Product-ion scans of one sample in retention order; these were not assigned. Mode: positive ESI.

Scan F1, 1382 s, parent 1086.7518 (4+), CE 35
1020.574 (5), 1024.868 (7), 1029.282 (8), 1041.928 (8), 1046.427 (15), 1048.869 (19), 1050.366 (15), 1050.974 (19), 1053.320 (38), 1057.459 (21), 1058.125 (12), 1299.750 (6), 1317.591 (5), 1328.004 (4), 1328.881 (5), 1332.658 (5), 1334.110 (11), 1343.881 (4), 1348.749 (6), 1354.473 (5), 1355.517 (14), 1356.683 (4), 1357.604 (6), 1359.884 (7), 1360.675 (8), 1362.721 (5), 1365.692 (6), 1366.526 (24), 1371.277 (12), 1372.114 (63), 1375.918 (6), 1397.901 (6), 1400.346 (5), 1403.999 (45), 1409.554 (64), 1410.166 (100)

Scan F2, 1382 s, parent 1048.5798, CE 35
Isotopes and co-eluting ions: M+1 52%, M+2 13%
412.369 (4), 430.503 (3), 592.434 (2), 886.383 (1), 898.492 (1), 916.484 (5), 1030.493 (100), 1031.496 (3)

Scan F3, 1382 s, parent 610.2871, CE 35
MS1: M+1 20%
174.165 (3), 192.042 (1), 195.114 (14), 196.012 (7), 215.208 (1), 224.147 (2), 236.220 (6), 237.250 (4), 317.244 (1), 337.318 (2), 338.245 (1), 348.247 (2), 349.327 (3), 365.200 (8), 366.195 (13), 368.245 (7), 369.255 (10), 397.232 (53), 398.225 (100), 399.136 (2), 405.170 (1), 414.304 (1), 434.177 (1), 435.194 (1), 436.173 (6), 437.123 (11), 448.237 (55), 449.218 (91), 560.647 (1), 561.400 (1), 577.464 (4), 578.390 (33), 581.228 (1), 591.221 (1), 592.286 (5), 593.251 (6)

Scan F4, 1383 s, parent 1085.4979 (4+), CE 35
1031.998 (4), 1038.322 (4), 1041.612 (5), 1045.928 (4), 1048.495 (7), 1049.751 (5), 1050.447 (11), 1052.825 (22), 1057.185 (18), 1311.622 (4), 1313.613 (4), 1316.910 (3), 1321.737 (3), 1327.489 (3), 1332.036 (4), 1333.979 (3), 1337.907 (5), 1339.487 (4), 1342.208 (3), 1348.779 (5), 1349.594 (3), 1354.765 (7), 1355.613 (4), 1359.912 (5), 1362.263 (7), 1365.625 (14), 1371.527 (39), 1372.517 (4), 1393.238 (3), 1395.595 (5), 1397.689 (4), 1399.928 (6), 1403.221 (32), 1403.913 (5), 1409.261 (100), 1410.039 (5)

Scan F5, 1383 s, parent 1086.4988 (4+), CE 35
1024.749 (6), 1029.374 (7), 1041.600 (8), 1046.177 (21), 1048.701 (21), 1049.716 (5), 1050.660 (24), 1053.130 (30), 1057.532 (47), 1316.551 (5), 1317.583 (7), 1323.661 (7), 1327.717 (4), 1328.687 (12), 1338.075 (6), 1342.446 (5), 1349.649 (6), 1350.684 (5), 1354.182 (4), 1355.236 (13), 1356.372 (8), 1359.791 (5), 1360.704 (8), 1365.593 (13), 1366.567 (16), 1371.519 (23), 1372.278 (44), 1394.300 (7), 1395.702 (5), 1397.835 (5), 1398.555 (5), 1400.308 (9), 1403.639 (28), 1404.408 (20), 1409.292 (53), 1409.933 (100)

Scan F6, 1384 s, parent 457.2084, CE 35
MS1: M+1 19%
133.179 (3), 149.164 (4), 151.127 (8), 165.210 (7), 191.155 (8), 193.160 (2), 209.245 (100), 395.198 (1), 421.130 (6), 426.964 (1), 439.093 (7)

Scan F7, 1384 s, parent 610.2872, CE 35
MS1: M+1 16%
174.103 (3), 175.044 (1), 192.240 (1), 195.122 (13), 196.118 (4), 215.162 (1), 224.227 (2), 236.109 (6), 323.192 (1), 334.203 (1), 336.181 (2), 337.233 (2), 349.259 (3), 354.152 (2), 365.205 (4), 366.282 (12), 368.211 (6), 369.225 (7), 381.369 (2), 397.268 (43), 398.237 (100), 399.234 (1), 434.039 (2), 435.283 (4), 436.233 (6), 437.160 (10), 448.272 (47), 449.210 (89), 555.286 (1), 561.221 (2), 577.244 (2), 578.272 (34), 581.269 (1), 592.375 (4), 593.347 (3)

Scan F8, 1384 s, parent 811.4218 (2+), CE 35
308.299 (2), 556.356 (1), 666.352 (12), 680.285 (41), 681.081 (10), 722.817 (9), 723.596 (4), 728.088 (6), 736.983 (100), 780.425 (1), 788.339 (11), 788.943 (6), 793.271 (3), 794.055 (7), 801.882 (1), 802.573 (1), 994.434 (2), 995.389 (3), 1065.401 (3), 1066.478 (4), 1067.521 (2), 1164.517 (7), 1165.515 (13), 1166.609 (4), 1221.491 (3), 1222.498 (6), 1223.612 (3), 1359.627 (1)

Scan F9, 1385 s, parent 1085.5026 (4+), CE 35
1020.428 (4), 1024.713 (5), 1029.030 (4), 1036.824 (5), 1037.517 (5), 1044.100 (6), 1045.887 (11), 1048.334 (10), 1050.111 (9), 1052.793 (18), 1053.691 (6), 1057.313 (19), 1285.710 (4), 1305.757 (4), 1322.412 (5), 1328.141 (5), 1333.760 (9), 1337.922 (6), 1339.156 (4), 1345.698 (4), 1349.200 (10), 1354.966 (6), 1356.605 (8), 1359.019 (4), 1359.902 (6), 1362.420 (5), 1365.780 (21), 1371.717 (34), 1383.237 (4), 1394.188 (4), 1395.575 (5), 1397.422 (7), 1403.078 (13), 1403.864 (18), 1409.300 (100), 1410.127 (5)

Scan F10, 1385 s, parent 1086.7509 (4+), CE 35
1024.922 (3), 1032.122 (4), 1039.292 (3), 1041.875 (5), 1046.236 (17), 1048.938 (17), 1050.570 (14), 1053.119 (22), 1054.044 (3), 1057.412 (16), 1058.073 (14), 1265.162 (3), 1318.214 (3), 1323.328 (4), 1328.807 (4), 1334.130 (3), 1337.304 (3), 1338.146 (4), 1349.294 (3), 1350.144 (4), 1351.065 (3), 1355.237 (7), 1356.241 (4), 1360.168 (5), 1361.202 (3), 1362.412 (4), 1366.104 (5), 1366.849 (11), 1372.107 (42), 1395.874 (4), 1398.556 (5), 1403.611 (6), 1404.333 (16), 1405.542 (3), 1409.850 (100), 1410.962 (5)

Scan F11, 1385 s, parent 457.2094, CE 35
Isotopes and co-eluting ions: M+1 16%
137.080 (2), 147.122 (6), 151.111 (7), 191.077 (20), 209.159 (100), 215.105 (3), 239.067 (2), 258.995 (3), 293.136 (1), 318.954 (1), 322.357 (3), 358.106 (2), 371.347 (11), 383.255 (1), 393.428 (2), 403.394 (5), 413.275 (8), 421.291 (8), 426.253 (2), 442.340 (2)

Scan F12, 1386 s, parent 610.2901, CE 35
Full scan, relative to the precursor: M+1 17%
175.219 (1), 195.122 (17), 196.085 (6), 224.117 (3), 225.236 (1), 236.109 (7), 237.226 (5), 336.240 (2), 337.126 (2), 349.311 (2), 354.307 (1), 365.275 (5), 366.270 (14), 367.313 (2), 368.254 (8), 369.273 (8), 381.258 (2), 387.315 (2), 397.216 (48), 398.220 (100), 399.288 (1), 405.254 (3), 414.368 (1), 434.182 (2), 435.164 (3), 436.203 (7), 437.142 (15), 448.222 (44), 449.203 (99), 450.124 (1), 561.333 (2), 577.187 (2), 578.234 (39), 581.362 (1), 592.372 (5), 593.247 (3)

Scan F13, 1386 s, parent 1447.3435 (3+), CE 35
1227.315 (4), 1289.818 (3), 1294.168 (4), 1316.785 (3), 1328.084 (8), 1342.047 (4), 1350.282 (3), 1351.179 (4), 1355.835 (5), 1359.324 (7), 1360.051 (3), 1361.880 (7), 1363.642 (3), 1364.473 (3), 1365.282 (8), 1366.190 (4), 1370.383 (4), 1371.347 (16), 1382.050 (6), 1385.977 (4), 1388.128 (5), 1390.881 (6), 1391.696 (6), 1393.649 (18), 1394.424 (6), 1397.098 (26), 1397.854 (9), 1399.749 (20), 1402.990 (50), 1403.665 (8), 1408.919 (100), 1409.909 (4), 1421.022 (4), 1429.812 (3), 1559.442 (4), 1938.777 (3)

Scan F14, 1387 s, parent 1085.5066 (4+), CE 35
967.165 (6), 1011.085 (4), 1017.924 (6), 1022.019 (3), 1023.891 (4), 1029.026 (7), 1045.974 (17), 1048.208 (5), 1050.036 (12), 1052.991 (24), 1057.367 (28), 1311.581 (4), 1317.241 (9), 1332.255 (4), 1332.933 (4), 1333.910 (3), 1337.471 (5), 1348.402 (5), 1351.385 (4), 1354.742 (5), 1355.414 (7), 1356.507 (8), 1357.459 (5), 1359.686 (7), 1362.337 (6), 1365.698 (14), 1366.459 (5), 1371.543 (34), 1376.008 (5), 1388.055 (4), 1395.260 (5), 1396.917 (6), 1397.867 (5), 1402.958 (6), 1403.590 (14), 1409.248 (100)

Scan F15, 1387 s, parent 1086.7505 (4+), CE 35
1015.983 (9), 1017.979 (4), 1021.310 (4), 1029.244 (7), 1041.970 (6), 1044.373 (5), 1046.188 (8), 1047.006 (5), 1049.007 (15), 1050.713 (21), 1052.804 (5), 1053.453 (16), 1057.713 (19), 1300.224 (5), 1311.292 (4), 1312.188 (6), 1323.262 (8), 1324.515 (4), 1334.191 (12), 1337.837 (11), 1349.530 (7), 1354.652 (7), 1355.527 (4), 1356.526 (5), 1360.905 (6), 1366.348 (25), 1367.436 (6), 1371.696 (14), 1372.387 (61), 1396.089 (14), 1398.248 (6), 1400.799 (10), 1404.354 (18), 1409.293 (11), 1409.998 (100), 1411.066 (4)

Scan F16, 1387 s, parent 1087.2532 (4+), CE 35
1029.380 (6), 1042.520 (9), 1046.674 (7), 1049.096 (21), 1049.797 (8), 1051.047 (29), 1053.421 (32), 1057.778 (42), 1058.435 (20), 1325.225 (7), 1334.809 (12), 1338.165 (6), 1339.020 (8), 1344.043 (10), 1350.602 (6), 1351.583 (6), 1355.659 (9), 1358.092 (9), 1360.823 (19), 1363.046 (7), 1366.512 (32), 1367.490 (9), 1371.070 (7), 1372.325 (55), 1373.164 (25), 1376.268 (7), 1377.149 (7), 1394.395 (8), 1396.343 (10), 1398.511 (11), 1400.862 (10), 1403.984 (20), 1404.601 (26), 1409.864 (63), 1410.533 (100), 1411.602 (8)

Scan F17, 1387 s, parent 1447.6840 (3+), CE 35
1268.737 (3), 1284.519 (3), 1292.195 (4), 1322.493 (4), 1326.739 (3), 1327.846 (3), 1330.556 (3), 1331.488 (3), 1332.350 (4), 1350.563 (3), 1353.508 (5), 1356.001 (3), 1356.820 (7), 1359.173 (8), 1364.321 (4), 1365.144 (5), 1371.020 (14), 1376.729 (3), 1381.968 (3), 1385.200 (3), 1387.938 (5), 1388.752 (3), 1391.185 (11), 1391.932 (8), 1393.532 (6), 1394.239 (11), 1397.044 (15), 1399.565 (28), 1403.072 (33), 1403.746 (8), 1409.010 (100), 1409.743 (10), 1426.551 (6), 1775.137 (3), 1775.925 (4), 1982.293 (4)

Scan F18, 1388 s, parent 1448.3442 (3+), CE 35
1269.206 (5), 1279.596 (4), 1292.396 (4), 1301.808 (5), 1324.769 (6), 1326.729 (6), 1328.647 (6), 1332.417 (6), 1333.957 (5), 1337.810 (7), 1338.674 (5), 1347.846 (6), 1350.916 (9), 1353.989 (9), 1357.019 (7), 1360.169 (13), 1365.605 (30), 1366.442 (20), 1371.563 (25), 1376.248 (7), 1380.315 (6), 1381.072 (5), 1382.850 (7), 1386.527 (5), 1388.490 (13), 1392.384 (4), 1394.192 (16), 1396.744 (5), 1397.856 (36), 1398.653 (6), 1400.068 (29), 1403.684 (82), 1409.119 (75), 1409.738 (100), 1419.676 (4), 1977.111 (5)

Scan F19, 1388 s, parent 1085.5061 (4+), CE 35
1019.988 (4), 1021.714 (4), 1024.519 (4), 1035.269 (3), 1041.647 (3), 1045.837 (9), 1048.681 (7), 1050.327 (4), 1053.071 (14), 1057.225 (12), 1293.194 (3), 1311.596 (3), 1317.336 (4), 1324.168 (6), 1337.578 (5), 1349.334 (5), 1350.423 (4), 1354.495 (6), 1356.541 (5), 1358.998 (4), 1360.647 (3), 1361.916 (3), 1365.772 (8), 1366.518 (3), 1371.172 (11), 1372.017 (7), 1376.624 (3), 1381.970 (5), 1387.995 (3), 1394.509 (3), 1397.932 (7), 1400.272 (3), 1403.179 (11), 1403.864 (11), 1409.264 (100), 1409.975 (7)

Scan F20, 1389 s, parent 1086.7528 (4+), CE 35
1016.850 (4), 1020.971 (4), 1024.875 (4), 1034.632 (3), 1044.388 (4), 1046.221 (12), 1048.999 (12), 1050.499 (10), 1053.208 (30), 1057.685 (12), 1273.546 (3), 1287.399 (3), 1291.335 (3), 1306.829 (3), 1328.565 (3), 1334.441 (3), 1338.535 (3), 1341.726 (3), 1349.614 (6), 1354.847 (4), 1355.523 (6), 1357.557 (9), 1360.531 (10), 1362.933 (3), 1365.852 (14), 1366.789 (10), 1371.879 (23), 1372.614 (13), 1376.058 (5), 1388.868 (3), 1396.136 (4), 1400.457 (4), 1403.519 (5), 1404.180 (16), 1409.806 (100), 1410.761 (7)

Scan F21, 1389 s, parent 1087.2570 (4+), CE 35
1007.296 (5), 1018.790 (7), 1029.628 (7), 1042.291 (4), 1044.625 (11), 1047.061 (5), 1049.358 (13), 1050.183 (4), 1050.916 (16), 1053.741 (33), 1054.596 (4), 1057.806 (27), 1058.665 (4), 1318.926 (4), 1329.079 (4), 1333.210 (4), 1338.737 (7), 1345.381 (8), 1351.718 (8), 1354.635 (5), 1356.045 (6), 1357.879 (7), 1360.699 (12), 1362.440 (7), 1363.630 (5), 1366.190 (11), 1366.977 (17), 1372.124 (32), 1372.945 (24), 1376.536 (4), 1395.447 (11), 1404.235 (12), 1405.176 (9), 1409.639 (14), 1410.365 (100), 1411.366 (6)

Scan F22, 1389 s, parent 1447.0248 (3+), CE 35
1276.207 (4), 1277.208 (3), 1299.289 (3), 1310.340 (3), 1317.423 (4), 1328.122 (6), 1335.803 (4), 1351.492 (3), 1354.287 (3), 1356.553 (6), 1359.504 (3), 1360.366 (3), 1362.073 (5), 1364.838 (4), 1365.639 (13), 1366.626 (4), 1370.609 (6), 1371.383 (17), 1373.616 (3), 1379.088 (5), 1379.986 (3), 1382.393 (5), 1388.433 (3), 1389.269 (3), 1391.592 (9), 1394.053 (11), 1394.707 (6), 1397.275 (16), 1398.138 (4), 1399.774 (13), 1402.948 (19), 1403.666 (29), 1408.651 (9), 1409.384 (100), 1426.487 (3), 1863.797 (4)

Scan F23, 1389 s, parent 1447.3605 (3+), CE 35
1223.737 (3), 1235.834 (3), 1285.562 (4), 1304.628 (4), 1322.192 (3), 1328.120 (4), 1333.233 (9), 1336.815 (3), 1341.484 (3), 1350.643 (5), 1354.239 (3), 1356.542 (6), 1359.005 (5), 1359.863 (4), 1361.655 (6), 1365.080 (7), 1365.876 (8), 1370.839 (16), 1371.686 (5), 1373.617 (5), 1378.922 (6), 1380.457 (3), 1381.499 (3), 1385.706 (5), 1388.051 (13), 1388.880 (3), 1391.116 (9), 1393.261 (8), 1394.130 (6), 1396.988 (19), 1397.712 (6), 1399.318 (12), 1399.972 (3), 1403.023 (56), 1408.947 (100), 1426.398 (3)

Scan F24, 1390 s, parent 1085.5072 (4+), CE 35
1005.149 (4), 1007.650 (3), 1020.312 (5), 1034.900 (3), 1036.518 (3), 1037.377 (4), 1041.480 (4), 1045.776 (10), 1048.324 (7), 1050.257 (10), 1052.769 (10), 1056.972 (19), 1057.716 (5), 1129.067 (3), 1191.314 (3), 1317.042 (10), 1333.760 (6), 1348.246 (5), 1349.021 (6), 1350.822 (5), 1354.081 (6), 1355.131 (8), 1360.061 (7), 1365.804 (21), 1371.583 (31), 1372.366 (3), 1375.851 (7), 1393.421 (7), 1395.358 (3), 1396.207 (4), 1399.426 (4), 1403.490 (13), 1404.352 (3), 1409.214 (100), 1410.185 (7), 1419.028 (3)

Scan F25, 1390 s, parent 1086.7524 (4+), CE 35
1001.698 (6), 1025.113 (12), 1029.428 (10), 1041.645 (14), 1042.264 (9), 1046.466 (13), 1049.092 (17), 1050.682 (14), 1053.189 (23), 1057.194 (9), 1058.191 (16), 1258.042 (7), 1317.695 (13), 1324.892 (6), 1333.814 (6), 1338.697 (8), 1339.398 (6), 1343.833 (7), 1349.401 (12), 1350.021 (6), 1351.174 (6), 1351.919 (6), 1356.630 (13), 1360.838 (10), 1366.074 (24), 1367.034 (13), 1371.742 (22), 1372.387 (15), 1392.334 (7), 1394.736 (6), 1398.250 (11), 1403.546 (21), 1404.490 (24), 1409.470 (52), 1410.077 (100), 1410.874 (15)

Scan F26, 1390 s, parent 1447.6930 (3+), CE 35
1249.054 (4), 1256.149 (4), 1285.571 (6), 1293.533 (4), 1307.967 (4), 1327.823 (7), 1333.018 (6), 1337.257 (6), 1338.064 (5), 1339.595 (7), 1342.189 (4), 1347.115 (4), 1349.312 (5), 1354.090 (8), 1356.880 (4), 1359.963 (9), 1361.857 (5), 1363.376 (5), 1364.570 (4), 1365.368 (17), 1371.113 (20), 1382.568 (5), 1385.505 (6), 1387.944 (4), 1391.099 (7), 1391.799 (6), 1393.571 (9), 1394.289 (10), 1397.344 (26), 1399.572 (25), 1400.431 (4), 1402.716 (12), 1403.355 (53), 1408.909 (100), 1409.578 (11), 1991.909 (4)

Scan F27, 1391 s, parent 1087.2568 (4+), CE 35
1018.435 (6), 1020.567 (6), 1022.526 (5), 1029.340 (6), 1042.119 (7), 1046.534 (12), 1049.051 (18), 1050.357 (11), 1051.077 (20), 1053.436 (22), 1057.551 (15), 1058.244 (27), 1328.917 (5), 1334.615 (13), 1338.166 (6), 1349.433 (7), 1350.310 (6), 1355.419 (8), 1356.261 (6), 1357.050 (5), 1358.044 (7), 1363.388 (5), 1366.101 (8), 1366.761 (29), 1367.576 (5), 1372.313 (51), 1373.050 (13), 1394.824 (7), 1395.752 (10), 1398.389 (8), 1400.647 (9), 1403.741 (6), 1404.519 (37), 1405.438 (7), 1409.806 (63), 1410.441 (100)

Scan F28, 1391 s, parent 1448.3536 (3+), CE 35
1281.745 (3), 1286.386 (3), 1304.764 (3), 1309.227 (3), 1323.793 (5), 1328.184 (5), 1343.120 (3), 1345.183 (3), 1347.736 (3), 1348.675 (3), 1350.826 (3), 1354.089 (3), 1355.302 (3), 1360.018 (5), 1362.067 (4), 1365.849 (12), 1370.290 (3), 1371.603 (17), 1372.348 (5), 1376.416 (4), 1382.857 (3), 1386.362 (4), 1388.325 (7), 1390.996 (3), 1392.263 (6), 1394.560 (13), 1397.265 (4), 1398.016 (8), 1399.952 (12), 1403.488 (39), 1404.491 (5), 1409.514 (100), 1410.533 (4), 1413.446 (2), 1421.494 (3), 1928.493 (3)

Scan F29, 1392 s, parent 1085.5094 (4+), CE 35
972.173 (4), 1020.170 (5), 1043.756 (6), 1044.504 (7), 1046.123 (10), 1048.053 (5), 1048.668 (4), 1050.730 (8), 1052.592 (12), 1053.235 (13), 1057.113 (52), 1177.431 (4), 1247.176 (4), 1272.751 (5), 1297.977 (9), 1325.015 (5), 1326.397 (6), 1327.184 (5), 1331.868 (6), 1334.136 (10), 1341.099 (4), 1342.503 (10), 1348.697 (5), 1351.450 (6), 1356.582 (4), 1357.198 (8), 1365.806 (21), 1366.634 (11), 1367.915 (6), 1370.256 (5), 1371.194 (18), 1371.828 (47), 1399.663 (4), 1403.332 (32), 1408.756 (45), 1409.464 (100)

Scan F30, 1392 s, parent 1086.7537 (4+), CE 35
1022.188 (5), 1023.131 (5), 1024.955 (8), 1041.898 (5), 1044.421 (5), 1046.480 (17), 1048.932 (23), 1050.653 (39), 1053.363 (48), 1057.582 (32), 1058.388 (7), 1297.234 (5), 1317.506 (5), 1323.443 (6), 1332.520 (6), 1334.486 (9), 1349.075 (8), 1349.980 (8), 1354.435 (6), 1355.407 (20), 1356.552 (8), 1357.650 (8), 1360.940 (6), 1362.519 (7), 1366.022 (21), 1366.725 (24), 1371.461 (8), 1372.083 (59), 1395.957 (6), 1398.521 (5), 1399.984 (7), 1400.812 (9), 1403.909 (27), 1404.584 (9), 1409.477 (88), 1410.156 (100)

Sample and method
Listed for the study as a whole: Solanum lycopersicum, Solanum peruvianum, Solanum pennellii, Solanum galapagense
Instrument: LTQ-FT (Thermo Fisher Scientific)
Run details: organism: Solanum peruvianum; cultivar: LA0372; tissue: fruit
Project: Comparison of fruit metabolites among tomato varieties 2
